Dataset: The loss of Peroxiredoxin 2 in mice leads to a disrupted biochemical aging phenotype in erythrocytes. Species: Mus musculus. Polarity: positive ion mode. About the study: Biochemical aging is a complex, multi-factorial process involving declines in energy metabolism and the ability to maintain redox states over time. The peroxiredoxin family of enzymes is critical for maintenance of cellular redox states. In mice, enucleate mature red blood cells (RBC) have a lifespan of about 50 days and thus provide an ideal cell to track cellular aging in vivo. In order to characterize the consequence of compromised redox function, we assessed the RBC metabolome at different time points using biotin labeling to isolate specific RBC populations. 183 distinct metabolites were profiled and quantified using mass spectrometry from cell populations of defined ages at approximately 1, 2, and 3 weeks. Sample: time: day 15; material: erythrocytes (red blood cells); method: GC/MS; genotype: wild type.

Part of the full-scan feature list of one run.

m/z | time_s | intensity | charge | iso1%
113.2 | 233 | 2.4e5 | - | -
106.1 | 233 | 1.6e5 | - | -
101.0 | 233 | 9.1e4 | - | -
206.2 | 233 | 7.0e4 | - | -
124.0 | 233 | 6.8e4 | - | -
131.3 | 233 | 6.6e4 | - | -
55.2 | 233 | 3.1e5 | - | -
54.1 | 233 | 2.7e5 | - | -
97.0 | 233 | 2.0e5 | - | -
154.1 | 233 | 1.8e5 | 1 | 13
112.7 | 233 | 1.7e5 | - | -
197.0 | 233 | 1.7e5 | - | -
99.1 | 233 | 1.7e5 | - | -
127.4 | 233 | 1.2e5 | - | -
95.9 | 233 | 1.1e5 | - | -
50.2 | 233 | 1.1e5 | - | -
181.0 | 233 | 9.7e4 | - | -
98.0 | 233 | 8.9e4 | - | -
67.1 | 233 | 6.9e4 | - | -
94.1 | 233 | 6.7e4 | - | -
125.4 | 234 | 2.4e5 | - | -
51.1 | 234 | 1.2e5 | - | -
52.1 | 234 | 7.5e4 | - | -
167.6 | 234 | 6.9e4 | - | -
120.0 | 234 | 2.2e5 | - | -
193.1 | 234 | 1.6e5 | - | -
66.0 | 234 | 1.4e5 | - | -
104.1 | 234 | 7.7e4 | - | -
119.0 | 234 | 9.2e4 | - | -
190.6 | 234 | 9.0e4 | - | -
265.1 | 234 | 7.9e4 | - | -
105.1 | 235 | 3.2e5 | - | -
103.2 | 235 | 7.7e4 | - | -
120.2 | 235 | 1.6e5 | - | -
132.4 | 235 | 6.6e4 | - | -
50.7 | 235 | 6.8e4 | - | -
114.0 | 235 | 6.8e4 | - | -
207.9 | 236 | 1.1e5 | - | -
281.2 | 237 | 2.4e5 | - | -
208.7 | 237 | 1.1e5 | - | -
190.2 | 237 | 6.5e4 | - | -
115.3 | 237 | 7.5e4 | - | -
156.3 | 237 | 7.9e4 | - | -
143.2 | 238 | 1.0e5 | - | -
55.1 | 238 | 1.1e5 | - | -
133.2 | 239 | 8.6e4 | - | -
115.6 | 239 | 7.6e4 | - | -
208.1 | 240 | 2.0e5 | - | -
209.2 | 240 | 1.2e5 | - | -
189.2 | 240 | 1.1e5 | - | -
251.0 | 240 | 9.4e4 | - | -
82.1 | 242 | 1.4e5 | - | -
54.9 | 242 | 1.3e5 | - | -
57.2 | 242 | 9.9e4 | - | -
53.1 | 242 | 9.8e4 | - | -
97.2 | 242 | 8.7e4 | - | -
85.1 | 242 | 8.5e4 | - | -
140.3 | 242 | 7.3e4 | - | -
66.9 | 242 | 6.9e4 | - | -
98.1 | 242 | 2.7e5 | - | -
55.2 | 242 | 2.1e5 | - | -
54.1 | 242 | 1.9e5 | - | -
85.4 | 242 | 1.4e5 | - | -
84.1 | 242 | 1.4e5 | - | -
68.1 | 242 | 1.4e5 | - | -
96.1 | 242 | 1.1e5 | - | -
123.7 | 242 | 1.0e5 | - | -
112.0 | 242 | 9.7e4 | - | -
141.2 | 242 | 9.1e4 | - | -
113.3 | 242 | 8.0e4 | - | -
99.1 | 242 | 7.1e4 | - | -
187.7 | 242 | 1.5e5 | - | -
51.2 | 242 | 8.5e4 | - | -
129.2 | 242 | 7.4e4 | - | -
282.2 | 243 | 8.3e4 | - | -
209.0 | 243 | 9.9e4 | - | -
143.1 | 243 | 8.6e4 | - | -
206.3 | 245 | 1.9e5 | - | -
205.1 | 245 | 2.6e5 | - | -
66.0 | 245 | 1.9e5 | - | -
316.4 | 245 | 1.8e5 | - | -
190.0 | 245 | 8.3e4 | - | -
220.0 | 245 | 8.0e4 | - | -
173.0 | 245 | 3.3e5 | - | -
137.1 | 245 | 3.1e5 | 1 | 11
316.2 | 245 | 3.1e5 | 1 | 27
265.1 | 245 | 3.0e5 | - | -
189.1 | 245 | 2.9e5 | - | -
103.0 | 245 | 2.6e5 | - | -
134.1 | 245 | 2.6e5 | - | -
119.0 | 245 | 2.6e5 | - | -
70.1 | 245 | 2.5e5 | - | -
178.1 | 245 | 2.4e5 | - | -
172.3 | 245 | 2.3e5 | - | -
116.1 | 245 | 2.2e5 | - | -
99.1 | 245 | 2.2e5 | - | -
223.2 | 245 | 2.2e5 | - | -
144.0 | 245 | 2.0e5 | - | -
130.0 | 245 | 1.9e5 | - | -
196.1 | 245 | 1.9e5 | - | -
193.1 | 245 | 1.6e5 | 1 | 21
250.1 | 245 | 1.5e5 | 1 | 28
87.1 | 245 | 1.5e5 | - | -
63.0 | 245 | 1.5e5 | - | -
260.0 | 245 | 1.5e5 | - | -
121.1 | 245 | 1.4e5 | - | -
118.1 | 245 | 1.4e5 | - | -
55.1 | 245 | 1.4e5 | - | -
155.1 | 245 | 1.3e5 | - | -
122.1 | 245 | 1.2e5 | - | -
177.1 | 245 | 1.2e5 | - | -
143.0 | 245 | 1.1e5 | - | -
129.1 | 245 | 1.1e5 | - | -
171.2 | 245 | 1.1e5 | - | -
98.3 | 245 | 1.1e5 | - | -
104.0 | 245 | 1.0e5 | - | -
85.5 | 245 | 9.5e4 | - | -
114.0 | 245 | 9.3e4 | - | -
66.2 | 245 | 8.9e4 | - | -
136.1 | 245 | 8.8e4 | - | -
225.0 | 245 | 8.7e4 | - | -
257.8 | 245 | 8.4e4 | - | -
197.2 | 245 | 8.4e4 | 1 | 22
107.0 | 245 | 7.5e4 | - | -
179.1 | 245 | 7.5e4 | - | -
162.0 | 245 | 6.9e4 | - | -
67.0 | 245 | 6.5e4 | - | -
257.2 | 245 | 6.4e4 | - | -
105.0 | 245 | 2.0e5 | - | -
191.1 | 245 | 1.5e5 | - | -
57.1 | 245 | 1.5e5 | - | -
167.2 | 245 | 1.1e5 | - | -
85.1 | 245 | 1.0e5 | - | -
81.2 | 245 | 9.5e4 | - | -
89.0 | 245 | 7.7e4 | - | -
91.1 | 245 | 7.4e4 | - | -
52.1 | 245 | 7.2e4 | - | -
123.1 | 245 | 7.2e4 | - | -
120.2 | 246 | 1.8e5 | - | -
119.6 | 247 | 7.9e4 | - | -
188.4 | 248 | 9.7e4 | - | -
115.1 | 248 | 6.8e4 | - | -
78.2 | 248 | 6.5e4 | - | -
51.1 | 248 | 6.4e4 | - | -
206.1 | 249 | 1.6e5 | - | -
191.0 | 249 | 1.6e5 | - | -
120.2 | 249 | 8.2e4 | - | -
205.5 | 250 | 8.3e4 | - | -
187.3 | 250 | 7.0e4 | - | -
170.1 | 250 | 7.4e4 | - | -
267.2 | 250 | 6.3e4 | - | -
318.1 | 252 | 2.9e5 | - | -
225.2 | 252 | 1.7e5 | - | -
319.2 | 252 | 1.2e5 | - | -
104.0 | 252 | 6.6e4 | - | -
96.5 | 252 | 1.2e5 | - | -
190.1 | 252 | 8.8e4 | - | -
116.1 | 252 | 7.9e4 | - | -
221.2 | 252 | 7.0e4 | - | -
151.1 | 252 | 6.7e4 | - | -
71.1 | 253 | 1.1e5 | - | -
129.8 | 253 | 6.4e4 | - | -
131.1 | 253 | 2.5e5 | - | -
59.1 | 253 | 1.0e5 | - | -
70.1 | 253 | 8.3e4 | - | -
173.3 | 253 | 1.3e5 | - | -
174.2 | 253 | 1.0e5 | - | -
56.1 | 253 | 9.6e4 | - | -
57.1 | 253 | 9.5e4 | - | -
209.3 | 253 | 9.2e4 | - | -
130.2 | 253 | 7.6e4 | - | -
114.1 | 253 | 7.4e4 | - | -
85.2 | 253 | 7.0e4 | - | -
132.2 | 253 | 6.7e4 | - | -
58.1 | 254 | 1.6e5 | - | -
68.4 | 254 | 8.3e4 | - | -
172.2 | 254 | 1.5e5 | - | -
206.0 | 254 | 8.5e4 | - | -
171.1 | 254 | 6.4e4 | - | -
170.2 | 255 | 8.2e4 | - | -
149.1 | 255 | 1.2e5 | - | -
194.1 | 255 | 6.8e4 | - | -
119.6 | 256 | 8.7e4 | - | -
189.3 | 256 | 6.5e4 | - | -
146.2 | 256 | 1.7e5 | - | -
78.1 | 257 | 7.3e4 | - | -
84.1 | 258 | 9.5e4 | - | -
57.1 | 258 | 2.1e5 | - | -
71.4 | 258 | 9.0e4 | - | -
132.9 | 258 | 8.6e4 | - | -
116.0 | 258 | 6.4e4 | - | -
96.1 | 259 | 7.4e4 | - | -
266.8 | 259 | 8.5e4 | - | -
295.1 | 259 | 2.6e5 | - | -
205.2 | 259 | 1.2e5 | - | -
190.6 | 259 | 9.0e4 | - | -
206.5 | 259 | 2.2e5 | - | -
100.0 | 260 | 2.0e5 | - | -
173.1 | 261 | 9.5e4 | - | -
119.8 | 261 | 7.2e4 | - | -
